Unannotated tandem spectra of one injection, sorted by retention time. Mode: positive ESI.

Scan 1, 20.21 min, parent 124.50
51.023 7
53.003 7
58.066 55
59.050 83
59.073 21
60.044 12
61.030 12
65.039 39
66.044 10
69.071 7
70.063 7
72.081 20
73.066 21
77.040 24
79.057 9
80.048 14
81.047 7
82.047 8
89.060 6
91.055 20
92.054 6
93.036 12
93.056 11
97.068 7
103.055 7
107.069 9
108.080 20
109.012 7
109.077 16
114.091 9
115.054 14
118.086 100
119.089 8
120.080 11
121.027 44
122.096 20

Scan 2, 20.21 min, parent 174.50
57.069 11
65.038 9
73.063 11
77.038 9
91.052 15
102.089 16
105.069 12
107.085 10
117.058 12
121.027 17
121.092 7
128.059 9
130.067 8
131.087 9
133.068 9
133.097 8
135.041 21
135.101 15
141.079 9
149.020 58
149.111 11
150.027 9
152.139 12
153.088 9
153.131 8
156.078 10
158.098 10
158.152 100
159.155 13
162.114 15
163.037 17
163.123 13
165.089 23
167.099 7
169.082 8
171.146 9

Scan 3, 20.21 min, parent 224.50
55.053 8
57.069 9
67.054 11
69.070 9
79.053 11
81.069 10
91.053 9
93.068 17
105.070 9
112.895 8
121.030 12
123.081 10
129.067 10
133.104 12
141.002 11
145.106 10
149.023 100
150.027 11
151.114 9
157.103 8
159.066 18
161.098 9
162.058 8
177.053 9
177.130 9
203.149 11
205.159 79
206.161 16
207.157 18
212.127 8
214.088 15
214.253 8
217.105 17
219.173 20
220.181 22
222.117 12

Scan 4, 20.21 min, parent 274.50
57.070 3
121.028 3
149.024 100
150.026 12
158.155 5
205.087 6
256.300 7
270.281 30
271.282 5

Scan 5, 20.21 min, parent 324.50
81.067 31
91.052 36
95.083 40
106.084 35
112.896 35
117.071 21
121.101 32
133.101 25
135.118 23
147.081 58
161.131 20
169.086 37
197.930 52
199.164 27
201.121 22
263.233 22
270.279 29
277.216 40
281.247 100
282.245 45
283.264 41
293.215 33
299.255 33
300.351 39
301.140 42
303.231 21
304.298 78
305.249 34
309.237 45
310.245 21
314.347 28
317.114 76
319.298 49
320.299 20
321.240 64
322.244 22

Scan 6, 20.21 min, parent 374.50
129.052 33
147.073 22
147.117 21
149.020 100
163.073 36
199.924 55
205.155 21
227.125 22
267.002 22
295.870 22
297.254 21
319.261 79
325.259 23
331.262 35
333.267 29
337.267 30
343.262 64
345.283 33
347.263 22
349.273 38
351.270 24
351.929 29
352.227 29
353.208 22
355.065 26
355.264 35
357.278 26
361.199 23
361.270 39
362.287 21
363.286 36
365.222 24
366.295 55
367.300 24
368.386 24
371.217 22

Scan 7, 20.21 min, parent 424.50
133.094 27
165.089 35
185.119 20
223.169 25
263.214 18
279.232 21
329.264 24
331.259 24
355.260 18
357.280 43
371.300 20
373.274 28
375.288 47
376.289 19
385.308 33
387.315 38
389.332 58
391.303 39
393.299 34
395.324 26
397.300 23
401.326 32
403.329 77
404.350 24
405.340 39
407.314 30
408.319 26
409.306 38
410.321 22
411.323 32
412.324 18
413.338 100
414.335 23
415.283 46
421.230 22
421.325 67

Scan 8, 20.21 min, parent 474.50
277.211 16
279.230 18
281.245 24
283.175 16
299.253 15
317.246 15
341.018 16
389.342 15
401.327 19
403.353 15
405.339 17
411.326 39
413.337 30
414.339 18
419.330 16
421.331 18
427.318 23
429.335 79
430.336 24
431.350 38
432.352 17
433.333 18
445.118 19
445.327 34
447.346 100
448.349 35
449.360 53
450.361 23
451.352 22
459.310 17
461.320 22
463.341 33
465.354 72
466.343 45
467.365 27
468.379 18

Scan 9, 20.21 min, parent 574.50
133.084 21
279.233 17
371.225 50
415.249 18
473.318 19
479.390 26
496.418 31
517.360 36
519.402 55
521.417 21
525.254 19
533.383 23
535.401 20
537.407 16
550.378 22
550.627 27
551.382 68
552.386 31
553.347 19
555.358 17
556.441 100
557.385 26
557.448 30
559.390 28
561.302 27
561.401 64
561.477 21
562.331 60
562.422 18
563.333 52
563.417 20
565.338 17
567.359 31
569.340 26
571.343 35
572.348 17

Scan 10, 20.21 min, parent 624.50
165.089 58
221.082 23
281.049 23
355.065 65
356.071 30
415.249 18
429.368 51
540.444 45
545.351 20
587.440 20
600.467 60
601.451 54
603.392 31
605.410 56
606.400 46
607.356 19
607.429 26
608.414 27
609.309 27
609.449 34
610.181 93
611.177 60
611.362 22
612.171 46
613.182 25
614.465 23
615.359 29
615.446 30
616.171 30
616.382 21
617.175 21
617.389 31
619.388 29
619.485 41
621.400 100
622.402 39

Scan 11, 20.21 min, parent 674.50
184.072 57
429.088 17
584.462 15
616.172 17
650.451 19
651.279 13
651.405 15
651.477 24
653.441 31
654.430 14
655.348 18
655.435 11
656.499 10
657.349 12
658.502 18
659.377 16
659.447 12
660.431 11
660.510 12
661.370 100
662.382 33
663.405 60
664.413 28
665.419 72
666.447 25
667.295 12
667.422 30
668.420 11
669.374 11
672.376 13
672.479 19

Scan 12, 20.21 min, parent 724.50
133.086 9
184.074 100
185.079 9
307.260 9
699.499 15
701.405 10
702.520 15
703.565 24
704.425 14
704.567 22
705.453 19
706.535 19
707.562 9
708.493 12
709.447 43
711.361 12
711.479 27
712.438 10
713.358 9
713.440 15
714.418 13
715.469 35
716.521 27
717.357 11
718.552 11
719.444 14
720.431 9
722.507 20

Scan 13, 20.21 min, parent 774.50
184.072 43
185.075 6
737.449 6
753.477 4
756.551 5
758.571 100
759.575 50
760.586 36
761.585 14
762.589 5
766.575 3
768.585 5
770.507 5

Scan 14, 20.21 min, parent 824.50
184.073 52
307.267 5
625.508 5
761.459 13
762.471 8
763.457 5
773.478 5
789.501 6
801.417 5
801.502 7
802.566 5
803.471 7
803.528 12
804.555 39
805.562 13
806.569 53
807.555 31
808.590 81
809.456 5
809.585 63
810.596 84
811.598 41
812.591 11
813.535 5
814.547 10
815.564 6
816.600 6
817.546 7
818.622 6
820.534 100
821.537 49
822.528 47

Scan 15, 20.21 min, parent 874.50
487.338 40
546.337 56
548.356 71
603.533 63
618.441 44
796.526 87
798.530 54
850.572 70
851.517 72
851.707 65
852.594 67
853.584 72
854.473 56
854.556 83
855.480 40
855.534 93
856.567 100
857.508 51
857.560 51
858.577 47
858.995 40
859.523 70
860.606 49
861.068 74
861.493 44
861.554 47
862.567 87
863.451 61
866.639 66
867.540 82
867.654 40
869.466 54
869.579 61
870.546 96
871.054 59
872.549 85

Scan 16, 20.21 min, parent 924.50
487.334 16
541.265 20
546.327 18
547.343 20
561.415 18
616.207 16
627.536 27
692.373 16
752.330 23
772.348 18
796.512 25
814.332 20
882.180 17
900.578 19
901.478 17
903.540 19
905.430 21
905.543 23
906.259 17
906.668 100
907.694 33
908.279 18
908.493 27
908.660 22
909.668 17
912.487 17
912.549 23
913.652 33
914.577 28
915.518 17
917.497 19
919.615 29
920.434 16
921.591 30
922.010 46
922.638 36

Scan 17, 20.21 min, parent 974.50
482.370 33
503.314 78
504.324 40
505.347 42
507.363 46
519.302 35
527.316 52
532.372 47
546.353 36
548.348 67
900.215 40
904.148 35
951.581 50
952.681 39
953.445 37
956.699 65
957.471 50
957.654 42
959.292 47
959.482 36
960.181 45
960.496 57
963.667 47
963.969 47
964.811 63
965.520 55
966.145 47
967.530 58
967.670 100
968.647 53
969.645 37
970.592 42
971.537 66
972.550 69

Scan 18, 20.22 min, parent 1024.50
503.309 34
525.255 43
543.291 34
545.304 41
546.327 35
547.336 53
548.336 56
562.311 37
563.225 39
567.319 36
569.326 41
571.314 30
581.241 38
583.281 29
1000.598 40
1001.638 32
1003.637 42
1005.641 38
1006.678 40
1009.487 48
1010.115 48
1010.611 30
1010.692 32
1011.466 32
1011.670 42
1013.334 40
1014.687 100
1017.005 68
1017.587 32
1018.032 28
1018.682 48
1019.592 80
1019.725 28
1020.372 32
1021.608 32
1022.670 28

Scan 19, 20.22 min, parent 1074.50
525.287 52
546.339 41
547.237 41
548.338 36
549.366 34
563.329 34
585.285 39
616.183 48
683.395 38
796.528 100
797.537 36
1051.644 100
1052.959 36
1053.591 50
1053.876 37
1054.050 42
1054.388 57
1054.553 68
1055.605 99
1056.690 52
1056.791 47
1057.331 42
1057.607 57
1058.690 57
1061.590 42
1061.664 34
1062.568 73
1063.749 63
1064.636 52
1068.529 32
1069.648 53
1070.699 34
1070.768 40
1071.694 63
1072.447 32
1072.739 73

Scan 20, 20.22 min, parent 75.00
53.001 10
53.038 6
54.005 3
58.028 3
58.062 4
59.048 100
60.050 3
60.080 6
61.027 10
65.037 4
69.044 11
70.066 5
73.065 3

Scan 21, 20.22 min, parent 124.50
51.021 9
55.055 10
58.027 9
58.064 39
59.048 74
59.070 21
60.046 6
65.037 40
67.051 12
70.064 6
72.080 14
73.063 15
77.039 16
79.051 8
80.023 7
91.052 18
93.033 7
93.061 9
100.076 9
100.112 7
103.052 9
104.047 8
105.052 6
106.065 12
107.076 10
108.078 8
109.010 7
114.089 16
117.082 7
118.084 100
119.086 11
120.078 12
121.029 36
122.032 8
122.059 8
122.095 12

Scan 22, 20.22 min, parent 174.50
57.070 8
59.049 8
65.038 8
73.064 7
77.038 9
91.055 8
93.071 7
102.093 13
105.069 8
112.897 7
115.057 8
120.085 6
121.028 7
130.068 7
131.065 11
133.066 10
135.045 17
135.109 17
149.025 51
150.029 8
152.064 11
153.095 6
156.086 9
157.091 16
158.100 15
158.155 100
159.159 8
161.097 12
162.111 7
163.041 10
163.128 8
164.040 6
164.130 9
169.081 8
170.096 13
171.150 6

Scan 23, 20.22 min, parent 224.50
57.070 9
69.069 9
73.064 11
77.038 11
79.054 11
91.055 11
93.071 17
95.086 10
111.043 12
119.087 13
121.027 12
128.060 11
129.070 10
133.105 10
137.072 12
141.002 14
143.084 11
145.098 14
149.024 100
149.132 11
150.027 10
155.109 9
157.087 9
159.069 25
161.099 12
173.080 13
177.058 18
177.128 11
203.146 10
205.158 93
206.164 15
207.036 9
207.171 10
217.110 23
219.179 19
220.180 38

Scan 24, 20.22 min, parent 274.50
57.070 5
121.028 3
149.024 100
150.027 10
158.154 6
205.086 7
256.301 5
270.281 30
271.282 6

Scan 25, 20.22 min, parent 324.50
81.070 21
95.085 18
106.083 33
112.895 20
117.069 15
133.101 20
143.085 16
147.078 38
183.112 16
185.117 19
197.925 46
199.165 17
245.222 17
263.233 18
269.197 17
277.215 24
278.239 16
279.232 16
281.245 100
282.246 35
283.260 20
291.227 17
293.240 15
299.253 26
301.140 29
301.239 20
303.238 25
304.299 54
307.239 32
308.249 23
309.198 18
309.239 26
311.217 21
317.114 29
319.299 20
321.238 47

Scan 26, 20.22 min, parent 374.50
121.100 19
124.982 20
135.116 28
147.069 17
149.023 100
163.073 34
199.924 34
201.924 19
227.122 20
259.201 19
307.258 18
315.259 21
316.266 20
319.263 47
325.237 25
331.266 37
333.278 28
334.287 20
339.279 23
341.266 18
343.257 54
345.280 32
349.276 30
351.927 20
355.077 41
355.267 40
357.281 25
361.264 23
364.279 25
365.270 20
366.295 63
367.291 23
370.279 18
371.109 20
371.239 22
371.309 17

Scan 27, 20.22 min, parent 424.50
133.097 34
135.116 24
161.130 21
165.089 39
185.119 22
223.168 29
279.229 34
331.259 26
345.272 22
347.289 22
355.266 23
357.276 40
363.322 25
373.278 35
375.286 66
377.334 32
385.308 54
387.316 25
389.334 68
390.335 22
391.291 52
393.312 40
401.300 50
402.306 23
403.286 25
403.326 97
405.330 50
408.313 23
409.309 37
411.323 46
413.338 100
415.275 42
419.323 29
420.320 25
421.326 81
422.327 29

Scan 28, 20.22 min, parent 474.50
281.248 18
283.180 20
299.253 17
331.267 15
339.250 15
341.019 23
389.341 16
401.344 15
403.349 19
405.340 18
411.328 43
412.331 17
413.343 27
415.344 15
419.344 18
421.343 17
427.325 16
429.337 69
430.341 24
431.353 45
432.358 20
433.337 20
445.119 20
445.333 41
447.351 100
448.351 46
449.362 42
450.361 23
451.349 26
459.315 24
461.325 30
463.344 32
465.360 81
466.354 49
467.366 31
468.389 22

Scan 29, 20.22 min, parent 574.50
133.086 27
177.111 19
371.226 54
415.248 19
496.416 49
517.356 46
519.403 28
535.395 24
550.370 35
550.626 41
551.381 67
552.386 34
553.388 50
555.354 33
556.441 100
557.378 46
557.445 38
558.401 17
559.398 33
559.467 21
560.401 19
561.298 39
561.398 97
562.324 60
562.411 23
563.323 51
564.341 32
565.339 32
567.334 53
569.310 23
569.421 36
570.330 23
570.443 21
571.336 53
572.345 22

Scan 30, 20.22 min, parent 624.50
133.085 18
165.091 41
184.071 19
221.085 21
355.067 68
356.069 29
415.253 21
429.370 50
459.279 16
540.445 38
589.439 17
600.465 45
601.471 28
603.398 38
605.344 18
605.413 58
607.361 25
607.433 22
608.370 17
609.453 48
610.181 84
611.182 49
611.372 23
612.182 33
613.180 18
613.341 25
615.355 22
615.436 24
616.179 34
617.428 53
618.430 17
619.399 41
619.479 25
620.482 17
621.397 100
622.399 40

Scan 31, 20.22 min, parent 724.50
133.087 9
184.075 100
185.075 8
628.499 12
698.473 11
701.379 17
702.474 11
702.540 11
703.399 19
703.574 20
705.404 13
706.545 21
707.435 18
707.547 14
708.482 11
709.449 37
710.459 19
711.433 12
711.486 22
712.442 8
712.499 9
713.442 13
713.506 8
714.428 8
714.527 8
715.484 15
715.975 12
716.504 19
717.405 14
719.428 9
720.520 13
721.473 11
722.515 16

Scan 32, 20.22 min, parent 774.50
184.072 43
185.075 5
737.449 6
753.476 4
756.549 7
757.545 3
758.567 100
759.569 57
760.580 41
761.582 16
762.584 6
768.577 5
770.497 3
771.509 4

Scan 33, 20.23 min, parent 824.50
184.073 69
185.074 6
307.263 7
761.452 16
762.455 12
763.455 7
789.469 7
800.562 8
801.537 8
803.525 10
804.536 50
805.546 20
806.564 70
807.565 35
808.589 100
809.586 57
810.596 77
811.517 8
811.602 34
812.597 19
813.607 6
814.553 9
817.533 11
818.527 7
819.564 7
820.525 90
821.531 55
822.528 50

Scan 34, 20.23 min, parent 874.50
487.327 29
507.353 32
603.533 50
604.542 29
711.487 35
790.348 30
796.527 75
797.527 50
798.558 33
820.512 29
850.572 61
852.463 35
852.579 45
854.515 36
854.586 36
855.506 49
855.568 51
856.544 76
857.444 33
857.507 49
857.581 29
858.440 45
859.621 49
862.547 62
864.522 54
865.509 30
866.524 52
867.541 63
869.522 42
869.650 37
870.054 52
870.462 30
870.534 81
871.497 63
872.548 100

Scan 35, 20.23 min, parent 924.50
479.336 17
481.356 18
487.351 14
532.366 16
548.351 13
627.533 15
796.517 15
814.297 15
820.536 23
846.548 20
901.528 34
901.648 16
903.419 13
903.536 15
906.280 22
906.500 16
906.668 100
906.795 13
907.263 29
907.673 28
908.246 18
908.673 28
909.270 27
909.565 24
911.621 25
912.465 21
912.626 25
913.553 24
914.609 24
916.598 17
917.546 13
919.460 22
920.633 15
921.526 17
922.037 19
922.679 13

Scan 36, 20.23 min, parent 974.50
487.334 65
489.363 60
503.316 64
507.369 98
519.308 72
525.259 50
526.320 65
527.311 50
530.351 68
546.341 64
548.363 100
563.194 57
694.388 63
798.512 49
821.530 91
952.398 54
952.641 57
953.614 54
954.612 54
955.426 51
955.650 54
957.600 57
958.537 60
960.493 51
960.657 60
962.175 54
962.560 61
964.641 81
966.536 65
967.498 81
967.599 61
968.554 54
969.587 51
970.560 51
972.120 54

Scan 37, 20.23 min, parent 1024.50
541.270 62
546.336 97
547.247 50
547.348 56
548.351 62
549.330 41
559.286 39
562.331 69
563.211 61
573.346 48
579.222 60
583.292 60
1000.622 47
1000.676 58
1001.541 55
1001.640 87
1002.593 63
1003.502 76
1004.629 47
1006.418 42
1007.564 50
1009.583 63
1010.368 42
1010.713 100
1011.727 47
1012.681 58
1013.460 52
1013.618 42
1013.759 48
1014.712 76
1015.639 58
1018.695 42
1020.635 40
1021.566 58
1021.624 56
1022.823 53

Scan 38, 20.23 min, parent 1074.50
517.265 39
541.259 48
548.321 40
562.326 57
563.212 49
617.155 45
796.550 100
798.532 48
1052.616 81
1052.732 74
1055.589 100
1056.616 59
1056.791 66
1058.420 52
1059.286 44
1060.952 81
1063.632 59
1064.734 100
1065.212 67
1065.600 70
1067.616 59
1068.406 74
1069.438 56
1069.663 56
1070.640 44
1070.792 52
1071.585 64
1072.539 59
1072.656 71
1072.774 52

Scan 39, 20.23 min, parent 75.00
51.022 3
53.001 12
53.038 6
58.880 4
59.049 100
60.046 5
61.028 4
62.015 5
65.038 3
69.043 17
70.064 6
72.044 4

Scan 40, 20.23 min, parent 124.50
51.022 9
58.066 61
59.049 54
59.071 21
60.047 9
65.039 38
67.052 7
69.071 7
70.066 8
72.080 9
73.064 21
74.068 7
77.040 17
79.055 9
80.051 7
81.067 8
89.057 7
91.054 22
93.035 14
93.064 11
100.077 9
104.063 7
106.065 14
107.071 12
108.081 16
109.012 9
109.077 9
114.093 15
115.057 8
116.071 7
118.086 100
119.091 14
120.084 9
121.029 36
121.092 9
122.094 21

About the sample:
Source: Homo sapiens
MS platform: TripleTOF 5600+
Method: SWATH positive mode
Clinical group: NASH without carcinoma
Material: serum
Title: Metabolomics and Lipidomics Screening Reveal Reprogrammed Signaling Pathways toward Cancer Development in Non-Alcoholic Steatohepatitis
